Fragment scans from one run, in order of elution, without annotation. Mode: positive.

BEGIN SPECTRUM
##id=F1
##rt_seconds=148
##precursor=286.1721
(286.1750 100.0)
(172.0531 56.9)
(172.0673 50.2)
(173.0619 37.2)
(163.0758 31.6)
(167.0657 30.0)
(109.0709 29.2)
(249.1540 27.7)
(240.1468 26.9)
(213.1084 26.5)
(210.0514 26.1)
(115.0840 22.9)
(175.0750 22.1)
(225.0702 21.3)
END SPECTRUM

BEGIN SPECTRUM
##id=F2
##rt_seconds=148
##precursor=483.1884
(481.2668 100.0)
(271.1273 21.9)
(138.0631 19.1)
(261.1013 18.2)
(309.1309 16.9)
(357.1017 15.0)
(309.1570 13.3)
(421.2122 12.9)
(264.0635 12.0)
(241.1044 11.4)
(181.0683 10.9)
(281.1616 10.9)
(463.2725 10.9)
(295.1028 10.7)
END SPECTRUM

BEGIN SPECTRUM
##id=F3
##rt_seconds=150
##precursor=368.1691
(113.0667 100.0)
(118.0879 47.2)
(348.1879 47.2)
(189.0780 44.6)
(110.0805 40.4)
(366.2087 39.9)
(322.1825 38.9)
(309.0817 37.8)
(170.0641 36.3)
(349.0785 36.3)
(203.0205 34.2)
(366.1486 33.2)
(219.1475 32.1)
(287.2810 31.6)
END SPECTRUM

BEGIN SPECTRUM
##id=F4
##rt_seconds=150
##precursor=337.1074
(337.1069 100.0)
(335.2299 11.0)
(335.1446 4.1)
(285.0922 4.1)
(171.1147 3.4)
(279.1401 3.3)
(318.1875 3.3)
(239.0681 3.2)
(204.1020 3.1)
(319.2752 3.0)
(99.0487 3.0)
(167.0930 3.0)
(297.2743 2.9)
(209.1492 2.9)
END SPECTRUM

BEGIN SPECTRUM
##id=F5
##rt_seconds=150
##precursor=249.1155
(215.1204 100.0)
(231.1228 93.1)
(213.1229 88.5)
(107.0464 76.3)
(194.0980 64.1)
(129.0961 62.6)
(221.0829 58.0)
(234.0814 55.0)
(175.1142 52.7)
(178.9896 51.9)
(159.0736 48.8)
(241.0851 45.8)
(172.0688 42.7)
(209.1017 40.5)
END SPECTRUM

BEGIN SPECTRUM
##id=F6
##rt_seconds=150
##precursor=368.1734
(368.1761 100.0)
(366.1641 20.5)
(113.0628 19.6)
(234.0786 15.1)
(271.1870 12.7)
(366.2285 12.5)
(251.1111 11.6)
(333.2047 11.3)
(153.0936 10.9)
(350.1784 10.6)
(176.0220 10.1)
(299.1108 10.0)
(349.1965 10.0)
(252.0820 9.8)
END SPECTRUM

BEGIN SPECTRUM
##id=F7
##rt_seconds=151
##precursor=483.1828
(483.1777 100.0)
(481.2596 40.5)
(481.3213 26.6)
(350.1779 9.8)
(321.1802 7.5)
(481.5518 6.7)
(184.0486 6.5)
(137.0575 6.3)
(359.2127 5.7)
(175.0631 5.4)
(194.0739 5.4)
(267.0754 5.2)
(462.1607 5.2)
(155.1099 5.1)
END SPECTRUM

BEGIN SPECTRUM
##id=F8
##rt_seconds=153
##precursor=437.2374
(437.2391 100.0)
(157.0889 2.6)
(435.1977 2.4)
(352.1768 2.4)
(375.2112 1.7)
(210.1109 1.6)
(308.2032 1.5)
(297.0493 1.4)
(267.1541 1.4)
(201.1208 1.3)
(233.0681 1.3)
(231.0686 1.2)
(137.0608 1.1)
(215.1125 1.1)
END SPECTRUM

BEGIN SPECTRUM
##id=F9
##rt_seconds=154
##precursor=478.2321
(209.1167 100.0)
(476.3061 97.6)
(233.1162 94.7)
(275.1324 75.2)
(259.0858 62.2)
(459.2833 61.2)
(137.0609 51.0)
(295.1128 51.0)
(173.0960 50.5)
(299.1464 48.5)
(235.1018 47.6)
(245.1188 47.6)
(145.0556 46.6)
(203.0819 45.1)
END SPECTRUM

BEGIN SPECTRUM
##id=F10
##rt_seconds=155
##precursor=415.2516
(415.2457 100.0)
(133.0846 41.5)
(221.1323 29.1)
(177.1118 25.1)
(89.0612 15.5)
(283.1707 11.0)
(413.2603 10.9)
(134.0442 9.7)
(315.0905 9.4)
(334.2179 9.1)
(102.0531 8.5)
(131.0686 8.2)
(237.0782 7.9)
(228.1169 7.7)
END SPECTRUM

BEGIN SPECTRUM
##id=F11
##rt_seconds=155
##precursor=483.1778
(481.2602 100.0)
(277.1169 15.2)
(271.0997 10.7)
(303.0536 10.5)
(262.0698 10.4)
(281.1313 10.4)
(480.2050 10.2)
(315.1389 9.8)
(137.0599 9.1)
(466.1307 9.1)
(224.0761 8.8)
(231.0648 8.5)
(207.0791 8.4)
(283.0944 8.2)
END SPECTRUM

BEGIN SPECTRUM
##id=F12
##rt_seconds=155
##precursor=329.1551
(107.0463 100.0)
(215.1052 57.8)
(327.0828 49.8)
(150.0980 46.6)
(173.0536 37.8)
(201.1222 35.6)
(175.0395 29.4)
(198.1013 29.4)
(171.1556 28.7)
(257.1118 28.7)
(123.0474 28.0)
(185.0910 26.5)
(152.0589 25.8)
(191.1063 25.5)
END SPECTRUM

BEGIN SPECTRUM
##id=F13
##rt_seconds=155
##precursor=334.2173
(334.2213 100.0)
(215.1275 51.3)
(149.0586 14.8)
(177.0889 9.0)
(173.1290 8.6)
(223.1399 6.9)
(313.1898 6.6)
(168.0756 6.5)
(201.1132 6.5)
(296.1798 6.5)
(105.0318 5.7)
(160.1297 5.3)
(176.1109 5.3)
(188.0694 5.3)
END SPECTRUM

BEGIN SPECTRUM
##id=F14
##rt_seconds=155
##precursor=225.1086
(141.9589 100.0)
(170.0574 98.3)
(123.1156 91.4)
(95.0861 89.6)
(207.2076 87.9)
(109.1021 86.2)
(151.1154 72.4)
(225.1074 60.3)
(173.0880 50.0)
END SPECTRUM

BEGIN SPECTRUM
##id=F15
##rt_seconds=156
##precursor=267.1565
(267.1547 100.0)
(249.1043 42.5)
(231.1226 13.9)
(250.1280 7.4)
(123.0752 6.0)
(221.1100 5.4)
(231.0541 4.3)
(151.1091 4.0)
(167.0960 3.8)
(249.2095 3.7)
(93.0654 3.6)
(189.0886 3.5)
(175.0911 3.4)
(213.2003 3.4)
END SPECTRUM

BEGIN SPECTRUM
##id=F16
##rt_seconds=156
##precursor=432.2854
(415.2686 100.0)
(432.2900 62.5)
(133.0843 55.6)
(415.2263 50.1)
(177.1112 40.0)
(416.2783 27.3)
(310.2221 25.7)
(252.1293 24.4)
(219.0996 23.5)
(340.0924 23.5)
(153.0772 22.2)
(191.0813 21.3)
(233.0768 21.3)
(104.0411 20.6)
END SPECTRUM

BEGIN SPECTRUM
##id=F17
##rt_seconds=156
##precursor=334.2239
(215.1219 100.0)
(173.1365 14.1)
(216.1211 13.5)
(149.0710 11.7)
(226.0797 8.0)
(146.0461 7.5)
(201.1194 7.5)
(332.1149 6.6)
(316.2053 6.5)
(147.0783 6.1)
(199.0736 6.1)
(223.1707 5.8)
(297.0708 5.7)
(176.0929 5.6)
END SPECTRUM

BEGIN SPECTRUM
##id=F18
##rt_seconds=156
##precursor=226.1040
(127.0715 100.0)
(173.1250 75.9)
(149.1020 72.3)
(215.0746 72.3)
(162.1344 56.2)
(133.0982 55.4)
(200.1183 51.8)
(170.0576 50.9)
(153.0976 47.3)
(95.0871 44.6)
(185.0542 44.6)
(209.1745 43.8)
(207.1955 41.1)
(207.1195 35.7)
END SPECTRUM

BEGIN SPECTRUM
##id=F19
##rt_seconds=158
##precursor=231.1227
(231.1223 100.0)
(213.1145 45.3)
(160.1386 26.7)
(170.1205 22.8)
(195.0324 19.0)
(141.0840 15.4)
(214.1206 13.5)
(184.1669 12.2)
(177.1233 11.9)
(175.0965 4.5)
END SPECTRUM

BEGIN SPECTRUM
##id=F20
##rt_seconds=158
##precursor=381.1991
(381.2012 100.0)
(197.0783 54.5)
(139.0505 29.5)
(273.1027 23.9)
(110.0669 23.7)
(142.0857 20.5)
(163.1091 20.3)
(363.1440 20.0)
(184.0900 19.5)
(341.3569 19.2)
(113.0974 18.9)
(363.1817 17.1)
(207.1375 16.3)
(121.0392 15.8)
END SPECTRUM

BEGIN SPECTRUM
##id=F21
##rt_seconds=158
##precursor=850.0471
(808.0016 100.0)
(850.0465 37.3)
(675.9827 16.9)
(809.0153 14.8)
(605.2128 14.0)
(299.9301 9.8)
(327.0970 8.1)
(431.9472 7.5)
(342.9331 7.0)
(194.0021 6.4)
(606.2318 6.4)
(236.9680 6.2)
(574.0181 6.2)
(387.1247 5.9)
END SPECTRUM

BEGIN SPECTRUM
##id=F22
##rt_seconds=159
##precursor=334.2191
(334.2225 100.0)
(149.0579 24.4)
(215.1238 20.0)
(296.1948 13.2)
(192.1279 9.6)
(205.0925 8.8)
(199.1057 8.0)
(102.0532 7.7)
(250.1772 7.6)
(122.0723 7.3)
(279.1602 7.3)
(332.2166 7.1)
(312.0183 6.8)
(317.1923 6.8)
END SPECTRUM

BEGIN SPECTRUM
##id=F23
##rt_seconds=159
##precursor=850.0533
(808.0035 100.0)
(850.0443 40.6)
(250.9075 11.1)
(676.9756 9.4)
(675.9610 9.3)
(249.1114 9.2)
(337.9542 8.2)
(181.0546 8.1)
(562.9838 8.1)
(808.9617 8.0)
(817.2990 8.0)
(304.9177 7.7)
(656.0172 7.4)
(277.0142 7.2)
END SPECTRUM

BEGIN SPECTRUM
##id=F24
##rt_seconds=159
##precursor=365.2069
(365.2060 100.0)
(124.1207 19.6)
(329.2031 17.6)
(363.1997 17.6)
(123.1156 17.4)
(174.0527 16.9)
(249.0573 15.3)
(193.0651 15.1)
(199.1421 14.5)
(321.2380 14.3)
(191.1015 11.8)
(363.1718 11.8)
(265.1074 11.2)
(157.0971 11.0)
END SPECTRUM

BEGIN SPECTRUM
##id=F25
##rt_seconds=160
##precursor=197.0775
(197.0800 100.0)
(179.0965 19.9)
(139.0768 13.8)
(163.1473 11.6)
(151.0332 9.3)
END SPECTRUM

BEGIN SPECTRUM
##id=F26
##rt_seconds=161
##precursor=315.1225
(149.0592 100.0)
(279.1366 88.2)
(211.0769 67.0)
(280.1396 39.6)
(193.1461 31.8)
(237.0939 31.8)
(129.1026 24.0)
(253.1506 23.7)
(111.0817 22.4)
(254.1518 22.1)
(185.1246 21.2)
(217.0787 20.9)
(231.0910 20.6)
(150.0649 19.6)
END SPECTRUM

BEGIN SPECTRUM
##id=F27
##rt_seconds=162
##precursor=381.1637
(381.1649 100.0)
(379.1909 20.4)
(187.1376 13.2)
(137.0237 12.7)
(191.0758 12.0)
(145.1078 11.1)
(126.1039 8.8)
(246.1631 8.5)
(139.0603 8.4)
(245.1026 8.2)
(361.1416 8.2)
(245.1725 7.6)
(132.1020 7.5)
(277.0961 7.3)
END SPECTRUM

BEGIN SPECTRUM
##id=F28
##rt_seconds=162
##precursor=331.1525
(201.1253 100.0)
(149.0606 71.1)
(329.1573 61.6)
(287.1317 57.5)
(151.0754 56.8)
(331.1566 54.1)
(320.0965 53.4)
(189.0897 39.5)
(173.1276 38.1)
(167.0686 34.0)
(202.1223 32.0)
(262.0965 30.6)
(106.0453 30.3)
(165.0588 29.6)
END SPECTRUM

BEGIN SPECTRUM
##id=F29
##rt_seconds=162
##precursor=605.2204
(605.2276 100.0)
(261.1192 6.2)
(264.1810 5.3)
(353.1611 5.3)
(129.0718 5.2)
(205.0938 4.8)
(337.1062 4.8)
(233.1191 4.4)
(249.1131 4.3)
(277.1085 4.0)
(315.0522 3.9)
(325.1620 3.9)
(314.1492 3.8)
(211.1241 3.6)
END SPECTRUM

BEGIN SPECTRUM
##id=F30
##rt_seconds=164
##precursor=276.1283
(276.1284 100.0)
(199.0626 21.4)
(99.0483 14.4)
(91.0514 12.1)
(258.1170 12.1)
(95.0451 11.5)
(171.0633 10.9)
(190.1298 10.9)
(257.2627 10.3)
(167.0494 10.1)
(243.1208 9.9)
(217.1387 9.6)
(247.0729 9.4)
(239.1321 9.2)
END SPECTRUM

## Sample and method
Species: Homo sapiens
MS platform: maXis
Preparation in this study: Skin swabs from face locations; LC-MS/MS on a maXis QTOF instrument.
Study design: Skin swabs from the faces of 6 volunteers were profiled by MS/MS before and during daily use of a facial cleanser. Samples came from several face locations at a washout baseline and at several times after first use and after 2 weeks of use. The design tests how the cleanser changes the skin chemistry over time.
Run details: time: day 1, 4 hours after first use; material: facial skin swab; treatment: Colgate facial cleanser
Project: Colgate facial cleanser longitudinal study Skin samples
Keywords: Facial cleanser, skin, temporal
Accession: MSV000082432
